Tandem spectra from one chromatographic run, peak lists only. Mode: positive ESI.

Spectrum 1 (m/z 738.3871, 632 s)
[[369.335,42] [397.068,46] [548.180,1000] [608.568,45] [653.168,71] [677.776,52] [678.630,77] [680.377,55] [720.440,117] [721.294,136] [738.384,793]]

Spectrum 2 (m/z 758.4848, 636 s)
[[117.843,54] [149.045,86] [151.898,61] [184.073,1000] [219.061,67] [250.886,68] [276.208,68] [281.050,150] [297.091,69] [299.063,139] [359.021,63] [365.671,76] [407.262,88] [415.038,112] [604.518,76] [699.909,151]]

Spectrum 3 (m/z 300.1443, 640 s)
[[72.006,61] [78.996,183] [120.110,71] [152.114,80] [166.025,151] [167.917,141] [170.044,76] [188.983,136] [205.145,221] [223.264,141] [240.106,422] [244.280,108] [254.135,79] [257.224,244] [258.258,144] [272.050,210] [282.304,395] [283.257,1000]]

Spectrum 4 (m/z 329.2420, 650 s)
[[123.005,73] [136.967,106] [165.147,61] [169.027,50] [181.101,90] [183.090,58] [186.024,110] [197.119,143] [250.892,62] [252.969,164] [255.128,368] [268.274,471] [269.284,73] [271.127,77] [283.219,121] [293.248,78] [311.240,1000] [312.238,406]]

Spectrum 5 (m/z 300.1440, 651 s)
[[111.027,225] [114.005,98] [136.006,143] [167.907,159] [198.235,93] [199.070,169] [200.916,124] [206.048,113] [207.111,137] [211.086,157] [227.164,85] [238.913,100] [241.087,132] [246.104,72] [258.126,252] [282.054,806] [283.102,1000] [284.710,130]]

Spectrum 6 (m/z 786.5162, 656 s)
[[184.013,426] [311.381,218] [501.186,243] [502.184,273] [528.192,283] [533.138,250] [568.243,561] [598.173,230] [701.098,890] [702.101,545] [705.403,480] [726.568,253] [728.472,349] [729.432,328] [730.405,954] [767.410,297] [768.501,1000] [769.525,338]]

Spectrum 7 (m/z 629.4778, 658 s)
[[107.967,12] [123.041,17] [123.083,10] [182.017,8] [182.907,8] [195.099,13] [204.045,10] [258.306,10] [322.819,14] [346.880,9] [413.128,9] [435.222,9] [520.387,8] [573.309,152] [583.390,11] [609.000,10] [618.157,10] [629.481,1000]]

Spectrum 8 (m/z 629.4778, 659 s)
[[416.220,80] [493.172,97] [499.281,168] [541.615,87] [544.140,253] [545.066,322] [547.302,105] [553.607,81] [569.360,133] [570.289,101] [571.293,141] [573.254,1000] [574.331,416] [593.171,85] [597.237,90] [610.413,249] [611.493,665] [612.381,288]]

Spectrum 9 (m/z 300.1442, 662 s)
[[95.032,51] [114.040,138] [137.010,72] [167.938,346] [170.123,117] [177.089,146] [208.950,176] [211.125,227] [212.114,53] [235.998,143] [239.973,354] [245.072,44] [255.198,60] [264.004,72] [265.122,83] [272.141,61] [282.068,1000] [283.058,958]]

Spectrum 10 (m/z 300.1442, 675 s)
[[121.026,44] [127.120,57] [188.085,92] [195.018,80] [205.199,56] [236.927,82] [240.219,265] [258.308,46] [263.836,76] [265.156,112] [272.233,80] [282.150,714] [283.263,1000]]

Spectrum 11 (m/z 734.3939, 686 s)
[[260.073,59] [302.221,122] [348.199,114] [366.196,114] [369.138,600] [448.220,184] [464.230,534] [481.219,306] [482.237,271] [528.170,1000] [621.259,414] [678.302,466] [716.371,40]]

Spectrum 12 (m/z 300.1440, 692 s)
[[161.919,63] [168.047,184] [187.036,95] [200.006,163] [212.105,209] [214.970,120] [226.170,134] [237.154,89] [240.117,282] [241.082,97] [242.082,131] [256.173,63] [258.005,86] [265.187,164] [266.157,167] [268.303,72] [282.213,806] [283.101,1000]]

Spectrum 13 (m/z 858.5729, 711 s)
[[184.073,139] [369.183,131] [370.186,91] [745.363,71] [746.367,360] [801.429,86] [802.429,1000]]

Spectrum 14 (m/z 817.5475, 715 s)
[[219.167,85] [576.190,1000] [632.204,989] [688.224,172]]

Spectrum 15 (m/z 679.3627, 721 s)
[[184.083,202] [291.212,164] [333.292,249] [357.210,253] [388.123,304] [403.377,111] [408.059,52] [490.073,76] [557.169,92] [600.596,53] [605.523,114] [616.121,55] [631.027,86] [661.393,277] [662.364,95] [669.724,1000]]

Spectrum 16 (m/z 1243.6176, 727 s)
[[621.246,617] [622.252,1000] [623.203,602]]

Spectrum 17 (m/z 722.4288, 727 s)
[[265.256,109] [291.339,180] [471.111,256] [562.264,119] [563.596,106] [602.518,101] [603.240,99] [609.661,124] [621.042,400] [648.462,178] [653.986,222] [659.268,155] [662.021,186] [676.264,130] [686.664,96] [692.763,200] [704.482,180] [705.518,1000]]

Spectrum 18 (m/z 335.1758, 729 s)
[[213.159,87] [215.131,87] [223.038,219] [243.124,499] [255.181,42] [271.240,292] [277.052,93] [279.066,1000] [281.231,47]]

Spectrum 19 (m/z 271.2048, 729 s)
[[121.028,82] [159.083,539] [215.092,1000]]

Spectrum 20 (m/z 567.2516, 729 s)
[[184.073,138] [215.143,167] [216.146,209] [223.052,291] [224.056,233] [271.206,159] [272.210,222] [273.212,257] [279.114,199] [280.118,290] [281.120,202] [337.183,134] [378.094,148] [454.124,192] [455.130,387] [510.190,254] [511.192,1000] [567.254,781]]

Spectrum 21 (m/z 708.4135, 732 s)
[[479.831,42] [536.369,69] [620.104,82] [621.253,1000] [622.353,427] [631.378,41] [648.249,104]]

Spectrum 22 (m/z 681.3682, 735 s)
[[191.105,63] [491.257,93] [500.391,72] [501.491,81] [538.329,115] [545.245,62] [565.348,101] [567.350,60] [596.089,63] [607.348,77] [617.995,119] [619.474,70] [621.137,282] [622.250,1000] [623.265,98] [663.150,198] [664.228,145] [673.010,209]]

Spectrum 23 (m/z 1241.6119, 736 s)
[[433.058,108] [565.153,84] [618.131,52] [620.549,70] [621.332,1000] [889.332,77] [929.315,81] [943.042,54] [963.809,45] [1105.349,48] [1156.911,153] [1184.141,47] [1205.825,53] [1224.281,55]]

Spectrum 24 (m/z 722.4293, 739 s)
[[183.981,44] [299.095,50] [306.253,66] [586.291,81] [589.339,88] [601.371,41] [617.399,59] [624.624,81] [637.344,266] [638.179,52] [654.421,50] [662.584,92] [663.580,66] [664.471,88] [686.419,72] [704.460,250] [705.514,1000]]

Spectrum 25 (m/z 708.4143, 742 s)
[[437.265,117] [499.542,128] [621.292,1000] [622.550,139] [623.351,385] [624.059,175] [627.132,118] [647.951,170] [648.584,184] [649.568,143] [650.718,192] [655.525,95] [657.708,115] [664.734,177] [671.977,118] [689.940,368] [690.656,331] [691.446,587]]

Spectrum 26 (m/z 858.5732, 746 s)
[[492.258,161] [630.578,240] [643.382,171] [715.252,213] [722.268,176] [739.429,207] [760.353,169] [761.295,290] [773.297,1000] [774.273,337] [798.136,300] [799.257,204] [800.385,398] [806.406,181] [822.000,339] [826.507,175] [840.046,355] [840.823,726]]

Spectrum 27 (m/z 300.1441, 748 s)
[[83.950,64] [153.154,69] [167.980,210] [171.020,53] [212.233,81] [222.926,121] [224.275,92] [225.961,126] [230.879,66] [238.189,61] [240.092,310] [241.119,143] [244.205,272] [254.271,121] [258.174,72] [264.190,58] [282.167,331] [283.205,1000]]

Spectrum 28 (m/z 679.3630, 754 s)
[[208.149,116] [341.279,105] [385.189,123] [457.285,111] [473.304,106] [489.079,103] [543.544,217] [581.383,141] [594.009,445] [594.948,121] [605.293,157] [619.262,190] [620.740,110] [623.233,344] [656.979,104] [661.348,1000] [662.370,906] [672.785,113]]

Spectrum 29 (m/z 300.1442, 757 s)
[[97.111,83] [114.092,94] [125.006,98] [165.027,124] [188.948,112] [201.828,104] [217.954,125] [223.180,86] [237.132,113] [239.920,340] [240.759,216] [242.104,176] [245.209,142] [254.118,194] [272.950,202] [282.277,231] [283.186,1000] [286.336,210]]

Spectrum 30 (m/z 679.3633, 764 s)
[[281.030,68] [359.276,68] [466.819,85] [491.309,69] [543.071,67] [548.960,69] [575.460,89] [594.521,191] [605.725,72] [619.407,345] [621.550,520] [623.458,275] [631.656,66] [635.064,110] [645.079,97] [660.799,177] [661.475,825] [662.426,1000]]

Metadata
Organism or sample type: Homo sapiens
MS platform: LTQ Velos ETD
Sample: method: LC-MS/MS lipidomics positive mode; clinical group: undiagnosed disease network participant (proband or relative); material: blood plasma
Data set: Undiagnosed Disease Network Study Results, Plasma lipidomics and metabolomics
